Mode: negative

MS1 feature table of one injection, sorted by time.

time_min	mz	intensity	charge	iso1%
14.69	273.798	1.0e1	-	-
14.69	717.573	8.1e0	-	-
14.70	174.870	2.8e1	-	-
14.71	184.865	1.3e1	-	-
14.71	681.312	3.1e1	-	-
14.71	465.336	2.4e1	-	-
14.73	134.900	3.7e1	-	-
14.73	114.936	2.5e1	-	-
14.73	901.703	1.6e1	-	-
14.73	263.175	1.0e1	-	-
14.74	531.125	9.1e0	-	-
14.75	276.795	1.1e1	-	-
14.76	683.485	4.4e1	-	-
14.76	710.493	3.3e1	-	-
14.76	102.946	2.2e1	-	-
14.76	871.672	1.1e1	-	-
14.76	201.867	1.6e1	-	-
14.77	669.509	2.7e1	-	-
14.78	137.011	2.4e1	-	-
14.79	485.291	3.5e1	-	-
14.79	216.860	3.1e1	-	-
14.79	183.867	1.3e1	-	-
14.79	641.380	9.1e0	-	-
14.81	1134.894	1.8e1	-	-
14.81	197.868	9.8e0	-	-
14.82	172.868	1.4e1	-	-
14.82	437.339	1.0e1	-	-
14.83	325.192	2.3e1	-	-
14.87	709.484	5.6e1	-	-
14.87	112.989	3.2e1	-	-
14.87	485.283	3.9e1	-	-
14.87	184.871	1.7e1	-	-
14.88	465.346	3.1e1	-	-
14.88	113.928	3.0e1	-	-
14.88	183.863	1.3e1	-	-
14.89	283.791	1.4e1	-	-
14.89	641.410	1.3e1	-	-
14.90	142.941	1.3e1	-	-
14.91	102.935	2.2e1	-	-
14.91	452.340	1.4e1	-	-
14.92	200.863	5.9e1	-	-
14.92	112.987	3.3e1	-	-
14.92	613.445	1.0e1	-	-
14.93	374.712	9.1e0	-	-
14.93	201.861	2.2e1	-	-
14.93	127.931	1.1e1	-	-
14.94	684.478	2.0e1	-	-
14.94	197.865	2.0e1	-	-
14.94	670.499	1.7e1	-	-
14.95	465.338	2.7e1	1	43
14.96	683.483	4.8e1	-	-
14.96	113.930	3.2e1	-	-
14.96	263.172	1.6e1	-	-
14.96	169.878	1.4e1	-	-
14.96	572.441	1.4e1	-	-
14.96	486.301	1.2e1	-	-
14.97	145.928	1.7e1	-	-
14.97	260.800	9.1e0	-	-
14.98	276.794	2.1e1	-	-
14.98	114.938	3.5e1	-	-
14.98	805.467	1.9e1	-	-
14.99	184.868	2.1e1	-	-
14.99	641.426	1.4e1	-	-
15.01	144.927	8.2e1	-	-
15.01	174.869	4.1e1	-	-
15.01	325.191	2.4e1	-	-
15.02	709.496	6.0e1	-	-
15.02	272.796	2.4e1	-	-
15.02	572.436	1.9e1	-	-
15.02	376.718	1.6e1	-	-
15.03	113.927	3.0e1	-	-
15.04	199.856	8.5e1	-	-
15.04	274.800	3.7e1	-	-
15.04	134.897	3.1e1	-	-
15.04	102.937	2.5e1	-	-
15.04	390.712	1.3e1	-	-
15.04	613.414	9.1e0	-	-
15.07	683.490	4.2e1	-	-
15.07	112.987	3.5e1	-	-
15.08	619.265	5.6e1	-	-
15.08	216.856	5.3e1	-	-
15.08	719.553	2.1e1	-	-
15.09	713.514	1.9e1	-	-
15.09	125.931	4.9e1	1	17
15.09	189.860	1.7e1	-	-
15.11	101.937	3.4e1	-	-
15.11	316.780	1.9e1	-	-
15.12	697.493	4.1e1	-	-
15.12	299.785	2.4e1	-	-
15.12	145.932	1.5e1	-	-
15.12	809.439	1.4e1	-	-
15.13	620.266	3.9e1	-	-
15.13	214.870	1.5e1	-	-
15.14	283.788	2.4e1	-	-
15.14	183.860	1.6e1	-	-
15.15	201.863	3.8e1	-	-
15.15	951.770	1.9e1	-	-
15.15	376.718	1.5e1	-	-
15.15	437.347	1.5e1	-	-
15.15	160.916	1.1e1	-	-
15.15	710.479	3.0e1	-	-
15.15	1134.860	2.1e1	-	-
15.16	805.645	2.0e1	-	-
15.16	141.931	1.4e1	-	-
15.17	263.174	2.3e1	-	-
15.17	486.301	1.6e1	-	-
15.17	136.898	1.6e1	-	-
15.18	685.490	4.8e1	-	-
15.18	915.687	2.5e1	-	-
15.18	275.796	1.9e1	-	-
15.19	709.489	7.0e1	-	-
15.20	114.938	5.3e1	-	-
15.20	174.869	4.6e1	-	-
15.20	184.868	2.8e1	-	-
15.20	806.630	2.0e1	-	-
15.20	136.895	2.2e1	-	-
15.20	397.275	2.1e1	-	-
15.21	290.793	2.3e1	-	-
15.21	809.451	1.5e1	-	-
15.22	683.498	6.6e1	-	-
15.23	710.500	3.6e1	-	-
15.23	176.864	1.9e1	-	-
15.23	887.698	1.3e1	-	-
15.24	572.443	2.1e1	-	-
15.25	183.863	1.8e1	-	-
15.27	485.296	3.7e1	-	-
15.28	390.713	2.6e1	-	-
15.28	273.791	1.4e1	-	-
15.29	712.510	4.0e1	-	-
15.29	670.515	2.7e1	-	-
15.29	263.170	1.4e1	-	-
15.30	709.483	7.2e1	-	-
15.30	276.790	2.9e1	-	-
15.30	671.503	1.5e1	-	-
15.31	176.860	2.0e1	-	-
15.31	299.782	1.9e1	-	-
15.31	806.657	1.4e1	-	-
15.31	599.452	2.7e1	-	-
15.31	1105.852	2.4e1	-	-
15.31	805.634	2.3e1	-	-
15.32	485.283	4.2e1	-	-
15.32	118.932	3.7e1	-	-
15.32	749.523	1.7e1	-	-
15.32	316.788	1.6e1	-	-
15.33	274.794	4.8e1	-	-
15.33	102.934	2.5e1	-	-
15.34	216.856	6.8e1	-	-
15.34	685.489	4.7e1	-	-
15.34	201.859	3.3e1	-	-
15.34	383.718	1.7e1	-	-
15.35	591.264	4.8e1	-	-
15.35	374.719	3.1e1	-	-
15.35	184.871	3.0e1	-	-
15.35	1135.896	2.4e1	-	-
15.35	176.867	1.9e1	-	-
15.35	198.875	1.4e1	-	-
15.36	114.937	5.0e1	-	-
15.36	485.294	4.1e1	-	-
15.36	290.792	2.8e1	-	-
15.36	697.495	2.7e1	-	-
15.36	713.178	2.3e1	-	-
15.36	197.860	2.2e1	-	-
15.36	684.504	3.7e1	-	-
15.36	670.522	2.8e1	-	-
15.36	325.188	2.7e1	-	-
15.37	134.898	3.2e1	-	-
15.37	642.434	3.1e1	-	-
15.38	217.858	2.9e1	-	-
15.39	118.930	3.2e1	-	-
15.39	437.336	1.7e1	-	-
15.39	390.706	1.7e1	-	-
15.39	189.860	1.5e1	-	-
15.40	709.492	6.8e1	-	-
15.40	641.419	5.4e1	-	-
15.40	915.686	4.1e1	-	-
15.40	713.191	2.3e1	-	-
15.40	169.882	1.5e1	-	-
15.40	215.861	1.3e1	-	-
15.41	216.859	8.0e1	-	-
15.41	805.635	2.8e1	-	-
15.41	272.797	2.6e1	-	-
15.41	299.786	2.2e1	-	-
15.42	916.678	2.5e1	-	-
15.42	485.286	5.4e1	-	-
15.42	1133.859	3.9e1	-	-
15.42	685.481	3.8e1	-	-
15.42	670.511	2.5e1	-	-
15.42	198.869	2.2e1	-	-
15.43	451.339	4.8e1	-	-
15.43	476.185	1.3e1	-	-
15.43	507.383	1.3e1	-	-
15.44	396.269	2.8e1	-	-
15.44	951.779	1.8e1	-	-
15.44	176.863	1.6e1	-	-
15.45	849.423	1.2e1	-	-
15.46	791.511	2.1e1	-	-
15.47	797.546	2.8e1	-	-
15.47	805.615	3.1e1	-	-
15.47	1105.861	2.4e1	-	-
15.48	274.794	5.7e1	-	-
